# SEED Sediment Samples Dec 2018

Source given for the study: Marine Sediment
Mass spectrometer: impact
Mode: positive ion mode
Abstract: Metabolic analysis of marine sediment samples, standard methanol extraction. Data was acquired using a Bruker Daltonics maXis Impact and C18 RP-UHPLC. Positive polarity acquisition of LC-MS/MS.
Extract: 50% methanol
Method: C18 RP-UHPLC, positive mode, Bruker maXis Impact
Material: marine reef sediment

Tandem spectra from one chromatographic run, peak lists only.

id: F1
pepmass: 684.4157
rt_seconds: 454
ProductMz | Relative
:-: | :-:
133.084 | 45
177.113 | 19
216.923 | 22
226.951 | 42
255.233 | 122
256.237 | 29
307.265 | 22
507.266 | 23
508.275 | 16
618.373 | 15
618.878 | 12
684.417 | 999
//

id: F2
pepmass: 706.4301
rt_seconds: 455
ProductMz | Relative
:-: | :-:
90.976 | 24
158.961 | 26
174.951 | 22
177.108 | 19
200.954 | 32
226.952 | 78
307.262 | 25
507.287 | 18
508.281 | 28
640.387 | 78
640.891 | 29
644.015 | 33
661.409 | 18
680.076 | 19
680.408 | 23
703.468 | 47
706.428 | 999
//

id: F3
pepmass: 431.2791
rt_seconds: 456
ProductMz | Relative
:-: | :-:
90.978 | 97
158.963 | 146
226.954 | 60
311.294 | 55
431.280 | 999
//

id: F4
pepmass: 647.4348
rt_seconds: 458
ProductMz | Relative
:-: | :-:
200.955 | 32
618.383 | 29
644.442 | 33
645.400 | 61
645.898 | 71
647.436 | 999
//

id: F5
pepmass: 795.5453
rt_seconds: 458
ProductMz | Relative
:-: | :-:
200.951 | 9
795.545 | 999
//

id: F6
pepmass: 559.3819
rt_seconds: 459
ProductMz | Relative
:-: | :-:
90.975 | 25
158.963 | 37
216.924 | 73
226.952 | 48
556.396 | 68
556.668 | 29
557.387 | 37
559.382 | 999
//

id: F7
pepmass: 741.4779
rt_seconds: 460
ProductMz | Relative
:-: | :-:
200.951 | 26
216.924 | 35
226.952 | 26
475.830 | 12
706.434 | 25
706.929 | 14
738.451 | 70
738.959 | 90
739.460 | 47
739.960 | 13
741.475 | 999
//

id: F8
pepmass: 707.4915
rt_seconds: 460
ProductMz | Relative
:-: | :-:
706.425 | 10
706.928 | 6
707.492 | 999
//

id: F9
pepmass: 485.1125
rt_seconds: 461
ProductMz | Relative
:-: | :-:
128.952 | 41
485.113 | 999
//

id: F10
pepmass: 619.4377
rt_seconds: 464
ProductMz | Relative
:-: | :-:
125.992 | 9
289.944 | 12
329.961 | 9
331.952 | 19
351.963 | 17
393.970 | 36
395.966 | 9
413.978 | 21
415.973 | 22
455.989 | 38
457.988 | 10
475.996 | 40
477.990 | 68
540.006 | 175
541.010 | 13
558.016 | 61
597.022 | 9
619.439 | 999
//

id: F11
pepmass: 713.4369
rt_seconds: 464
ProductMz | Relative
:-: | :-:
158.967 | 15
174.952 | 24
200.950 | 20
264.923 | 16
283.264 | 30
711.427 | 18
713.435 | 999
//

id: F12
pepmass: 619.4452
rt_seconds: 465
ProductMz | Relative
:-: | :-:
287.951 | 18
289.947 | 16
290.930 | 14
331.955 | 34
351.965 | 27
353.959 | 13
373.969 | 15
393.976 | 54
413.979 | 31
415.978 | 28
455.994 | 44
475.999 | 54
477.995 | 102
540.012 | 219
541.015 | 26
558.022 | 76
597.031 | 20
619.446 | 999
//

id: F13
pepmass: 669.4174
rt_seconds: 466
ProductMz | Relative
:-: | :-:
81.070 | 5
128.958 | 5
133.087 | 6
200.953 | 34
216.923 | 10
226.957 | 6
262.923 | 6
307.266 | 10
529.296 | 6
626.045 | 10
626.711 | 6
669.417 | 999
//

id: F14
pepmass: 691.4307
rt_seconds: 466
ProductMz | Relative
:-: | :-:
158.964 | 15
216.924 | 43
218.922 | 19
226.954 | 52
264.931 | 21
283.264 | 18
307.269 | 25
625.887 | 26
691.430 | 999
//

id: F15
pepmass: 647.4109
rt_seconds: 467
ProductMz | Relative
:-: | :-:
200.953 | 7
307.266 | 19
581.374 | 6
581.872 | 12
582.359 | 6
644.019 | 6
645.447 | 7
647.410 | 999
//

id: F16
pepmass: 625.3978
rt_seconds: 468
ProductMz | Relative
:-: | :-:
307.270 | 13
331.958 | 13
351.969 | 16
393.980 | 26
413.984 | 21
415.981 | 19
455.997 | 20
476.001 | 25
477.999 | 40
540.016 | 122
541.019 | 29
558.029 | 47
622.041 | 999
623.045 | 244
625.397 | 839
//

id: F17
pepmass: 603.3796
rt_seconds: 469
ProductMz | Relative
:-: | :-:
307.269 | 14
463.254 | 5
603.379 | 999
//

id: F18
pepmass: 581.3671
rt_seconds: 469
ProductMz | Relative
:-: | :-:
307.266 | 19
581.366 | 999
//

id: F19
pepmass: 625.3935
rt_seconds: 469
ProductMz | Relative
:-: | :-:
289.947 | 11
331.960 | 12
393.976 | 31
413.984 | 16
415.977 | 21
455.996 | 21
476.004 | 27
477.995 | 39
540.012 | 104
541.019 | 24
558.025 | 37
559.030 | 11
559.352 | 15
559.860 | 15
622.037 | 999
623.039 | 241
625.393 | 151
//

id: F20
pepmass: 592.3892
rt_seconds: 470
ProductMz | Relative
:-: | :-:
128.956 | 12
133.086 | 16
144.077 | 10
200.956 | 14
307.269 | 31
559.354 | 999
559.439 | 10
559.856 | 520
560.355 | 259
560.857 | 47
561.357 | 15
567.347 | 17
589.437 | 50
590.438 | 20
//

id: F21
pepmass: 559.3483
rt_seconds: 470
ProductMz | Relative
:-: | :-:
307.267 | 11
559.348 | 999
//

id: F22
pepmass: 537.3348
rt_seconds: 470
ProductMz | Relative
:-: | :-:
89.060 | 6
307.264 | 21
308.267 | 6
537.334 | 999
//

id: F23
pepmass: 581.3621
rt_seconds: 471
ProductMz | Relative
:-: | :-:
128.952 | 7
158.966 | 10
200.951 | 8
249.161 | 9
307.269 | 11
515.321 | 33
515.821 | 14
578.365 | 10
581.360 | 999
//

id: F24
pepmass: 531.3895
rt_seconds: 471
ProductMz | Relative
:-: | :-:
95.086 | 42
128.955 | 44
133.087 | 38
307.266 | 94
308.269 | 44
531.392 | 999
//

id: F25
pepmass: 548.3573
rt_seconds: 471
ProductMz | Relative
:-: | :-:
95.084 | 28
128.956 | 27
131.086 | 29
133.085 | 31
158.964 | 33
216.921 | 46
307.265 | 175
308.271 | 31
393.218 | 26
515.323 | 999
515.823 | 472
516.324 | 263
516.825 | 49
517.334 | 27
545.404 | 245
545.837 | 32
546.407 | 100
546.480 | 26
//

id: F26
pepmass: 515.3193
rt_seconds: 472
ProductMz | Relative
:-: | :-:
133.084 | 7
307.265 | 17
308.267 | 6
515.319 | 999
//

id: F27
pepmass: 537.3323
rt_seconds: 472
ProductMz | Relative
:-: | :-:
200.952 | 10
307.261 | 12
537.332 | 999
//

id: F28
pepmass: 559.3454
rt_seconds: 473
ProductMz | Relative
:-: | :-:
90.975 | 90
158.963 | 52
216.923 | 75
218.917 | 49
226.953 | 124
493.302 | 314
493.808 | 238
494.313 | 54
559.347 | 999
//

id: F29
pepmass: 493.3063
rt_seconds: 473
ProductMz | Relative
:-: | :-:
307.261 | 13
493.306 | 999
//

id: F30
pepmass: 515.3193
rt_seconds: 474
ProductMz | Relative
:-: | :-:
95.084 | 20
307.261 | 20
449.282 | 25
513.334 | 24
515.318 | 999
//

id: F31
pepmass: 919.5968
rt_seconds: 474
ProductMz | Relative
:-: | :-:
919.597 | 999
//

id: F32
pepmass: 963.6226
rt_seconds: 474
ProductMz | Relative
:-: | :-:
158.966 | 10
226.951 | 14
307.265 | 7
420.899 | 6
831.558 | 10
832.545 | 6
961.610 | 7
963.623 | 999
//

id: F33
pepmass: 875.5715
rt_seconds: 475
ProductMz | Relative
:-: | :-:
875.571 | 999
//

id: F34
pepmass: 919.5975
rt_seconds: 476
ProductMz | Relative
:-: | :-:
158.965 | 5
200.957 | 6
226.955 | 13
644.011 | 12
787.513 | 21
788.524 | 6
917.565 | 8
919.597 | 999
//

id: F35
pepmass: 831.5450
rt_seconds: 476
ProductMz | Relative
:-: | :-:
831.544 | 999
//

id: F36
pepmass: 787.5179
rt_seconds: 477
ProductMz | Relative
:-: | :-:
787.518 | 999
//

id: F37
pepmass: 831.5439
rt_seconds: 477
ProductMz | Relative
:-: | :-:
831.544 | 999
//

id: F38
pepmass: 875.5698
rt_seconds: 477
ProductMz | Relative
:-: | :-:
158.963 | 24
200.952 | 22
216.922 | 21
226.948 | 25
743.493 | 72
744.487 | 21
787.512 | 10
872.540 | 11
873.556 | 20
875.570 | 999
//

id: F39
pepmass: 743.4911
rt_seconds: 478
ProductMz | Relative
:-: | :-:
743.491 | 999
//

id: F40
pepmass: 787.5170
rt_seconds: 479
ProductMz | Relative
:-: | :-:
787.390 | 7
787.518 | 999
//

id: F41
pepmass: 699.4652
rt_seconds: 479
ProductMz | Relative
:-: | :-:
699.465 | 999
//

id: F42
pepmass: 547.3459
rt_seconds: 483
ProductMz | Relative
:-: | :-:
95.085 | 8
133.084 | 6
216.924 | 9
283.263 | 44
284.268 | 12
307.266 | 26
545.401 | 6
547.345 | 999
//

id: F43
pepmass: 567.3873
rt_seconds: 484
ProductMz | Relative
:-: | :-:
90.976 | 6
158.963 | 7
226.950 | 11
283.265 | 7
287.151 | 10
567.387 | 999
//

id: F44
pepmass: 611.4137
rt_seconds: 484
ProductMz | Relative
:-: | :-:
90.977 | 20
200.953 | 115
216.922 | 24
226.953 | 53
270.866 | 18
336.929 | 22
547.347 | 22
547.839 | 20
608.889 | 19
611.416 | 999
//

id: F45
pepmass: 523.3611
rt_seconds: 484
ProductMz | Relative
:-: | :-:
243.122 | 6
283.263 | 56
284.268 | 10
523.361 | 999
//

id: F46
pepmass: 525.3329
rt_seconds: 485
ProductMz | Relative
:-: | :-:
243.120 | 8
283.264 | 43
284.267 | 12
523.361 | 655
525.333 | 999
//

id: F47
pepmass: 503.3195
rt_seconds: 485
ProductMz | Relative
:-: | :-:
128.953 | 7
283.263 | 53
284.266 | 9
307.263 | 5
501.382 | 7
503.319 | 999
//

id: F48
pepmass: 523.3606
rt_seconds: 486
ProductMz | Relative
:-: | :-:
64.979 | 18
133.088 | 19
283.262 | 98
523.361 | 999
//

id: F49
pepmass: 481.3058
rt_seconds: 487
ProductMz | Relative
:-: | :-:
89.059 | 7
128.953 | 8
283.263 | 82
284.268 | 13
479.335 | 107
481.305 | 999
//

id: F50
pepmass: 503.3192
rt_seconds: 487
ProductMz | Relative
:-: | :-:
128.956 | 16
283.263 | 56
503.318 | 999
//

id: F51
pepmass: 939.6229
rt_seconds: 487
ProductMz | Relative
:-: | :-:
226.951 | 6
939.622 | 999
//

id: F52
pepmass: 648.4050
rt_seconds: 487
ProductMz | Relative
:-: | :-:
158.962 | 49
174.953 | 22
307.266 | 52
309.281 | 28
645.401 | 35
648.404 | 999
//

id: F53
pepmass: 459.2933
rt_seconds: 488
ProductMz | Relative
:-: | :-:
283.265 | 114
459.292 | 999
//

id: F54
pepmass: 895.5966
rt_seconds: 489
ProductMz | Relative
:-: | :-:
226.952 | 6
895.596 | 999
//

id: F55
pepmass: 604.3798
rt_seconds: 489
ProductMz | Relative
:-: | :-:
90.977 | 6
200.951 | 18
309.282 | 24
310.284 | 7
602.371 | 5
604.379 | 999
//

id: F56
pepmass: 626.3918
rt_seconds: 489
ProductMz | Relative
:-: | :-:
90.976 | 29
158.968 | 26
216.922 | 30
226.951 | 45
394.973 | 48
416.976 | 27
455.984 | 23
477.996 | 34
478.986 | 38
540.010 | 32
541.008 | 136
542.017 | 32
560.351 | 65
560.854 | 56
622.028 | 24
623.032 | 999
624.034 | 304
626.393 | 203
//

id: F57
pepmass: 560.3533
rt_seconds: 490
ProductMz | Relative
:-: | :-:
309.280 | 33
310.281 | 8
560.353 | 999
//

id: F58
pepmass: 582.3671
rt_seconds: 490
ProductMz | Relative
:-: | :-:
309.280 | 33
310.278 | 7
579.355 | 5
582.366 | 999
//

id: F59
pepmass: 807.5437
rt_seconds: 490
ProductMz | Relative
:-: | :-:
807.545 | 999
//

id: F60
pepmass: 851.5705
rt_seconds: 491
ProductMz | Relative
:-: | :-:
158.967 | 5
200.950 | 9
226.951 | 9
851.572 | 999
//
